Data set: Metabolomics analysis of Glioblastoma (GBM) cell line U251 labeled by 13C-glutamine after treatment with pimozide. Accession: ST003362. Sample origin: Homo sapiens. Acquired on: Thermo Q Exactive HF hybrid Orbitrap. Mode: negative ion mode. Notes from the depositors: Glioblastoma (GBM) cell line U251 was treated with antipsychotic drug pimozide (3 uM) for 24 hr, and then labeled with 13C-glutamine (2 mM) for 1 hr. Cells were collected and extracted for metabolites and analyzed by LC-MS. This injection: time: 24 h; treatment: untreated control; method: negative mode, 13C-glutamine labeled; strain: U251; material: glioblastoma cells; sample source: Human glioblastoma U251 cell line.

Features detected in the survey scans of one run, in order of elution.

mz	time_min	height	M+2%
99.045	5.01	3.2e5	-
175.025	5.01	2.1e5	-
243.967	5.01	2.0e5	-
215.973	5.01	1.8e5	-
163.052	5.01	1.7e5	-
94.995	5.04	3.1e5	-
201.039	5.04	2.5e5	-
293.894	5.04	8.9e5	-
160.842	5.04	5.1e5	-
295.890	5.05	8.4e5	-
232.977	5.05	4.4e5	-
288.876	5.05	3.8e5	-
290.873	5.05	3.6e5	-
297.887	5.05	2.8e5	-
251.951	5.05	2.5e5	-
227.960	5.05	2.0e5	-
131.045	5.05	1.9e5	-
355.901	5.05	1.7e5	-
132.049	5.05	3.5e5	-
167.018	5.05	1.7e5	-
149.008	5.05	7.3e5	-
202.997	5.05	2.5e5	-
185.007	5.05	2.5e5	-
353.905	5.05	2.2e5	-
162.839	5.06	4.9e5	-
169.834	5.06	4.5e5	-
167.837	5.06	3.4e5	-
171.831	5.06	2.4e5	-
253.826	5.08	3.7e5	-
219.845	5.08	3.3e5	-
258.818	5.08	4.1e5	-
261.812	5.08	2.6e5	-
146.046	5.09	1.5e6	-
236.060	5.10	3.0e5	-
160.061	5.11	1.1e6	-
282.841	5.11	4.7e5	-
226.824	5.11	3.7e5	-
284.837	5.11	3.4e5	-
299.055	5.11	1.8e5	-
196.853	5.11	1.7e5	-
353.048	5.12	1.3e6	4
222.830	5.12	1.2e6	-
224.827	5.12	1.1e6	-
251.845	5.13	2.7e5	-
150.889	5.13	2.2e5	-
162.914	5.13	2.2e5	-
223.872	5.13	2.2e5	-
244.896	5.13	1.7e5	-
241.899	5.13	1.4e6	-
129.976	5.13	5.1e5	-
249.848	5.13	4.2e5	-
216.877	5.13	3.5e5	-
221.874	5.13	3.0e5	-
158.939	5.13	1.6e5	-
214.880	5.13	1.0e6	-
287.984	5.13	5.7e5	34
210.007	5.14	2.2e5	-
187.861	5.15	4.4e5	-
189.858	5.15	2.7e5	-
319.089	5.19	1.6e5	-
265.083	5.20	1.6e5	-
292.070	5.20	3.2e5	29
153.001	5.20	1.6e5	-
305.045	5.21	1.6e5	-
347.103	5.23	3.4e5	-
175.025	5.23	4.0e5	-
72.993	5.23	2.0e5	-
203.056	5.27	2.8e5	-
329.085	5.28	3.6e5	-
303.069	5.28	2.8e5	-
145.051	5.28	2.3e5	-
304.063	5.29	8.6e5	-
134.047	5.29	6.3e5	-
326.110	5.29	2.2e5	-
266.089	5.29	1.7e5	-
119.035	5.29	1.7e5	-
243.062	5.30	1.6e6	2
289.067	5.30	8.2e5	-
306.058	5.30	7.2e5	-
204.944	5.33	3.7e5	-
291.883	5.34	2.0e5	-
199.805	5.34	4.6e5	-
181.072	5.35	1.9e5	-
86.008	5.35	1.6e5	-
317.830	5.36	7.9e5	-
218.067	5.37	1.1e6	-
189.040	5.39	1.2e6	-
599.319	5.39	1.8e5	-
190.072	5.40	1.1e6	-
185.022	5.41	1.9e5	-
176.019	5.41	6.2e5	-
88.039	5.41	2.1e5	-
111.009	5.42	4.3e5	11
115.022	5.42	2.5e5	-
132.030	5.42	2.1e5	-
133.033	5.42	9.5e5	-
175.016	5.42	6.4e5	-
174.013	5.42	4.8e5	-
85.029	5.42	3.0e5	-
169.834	5.48	1.2e6	-
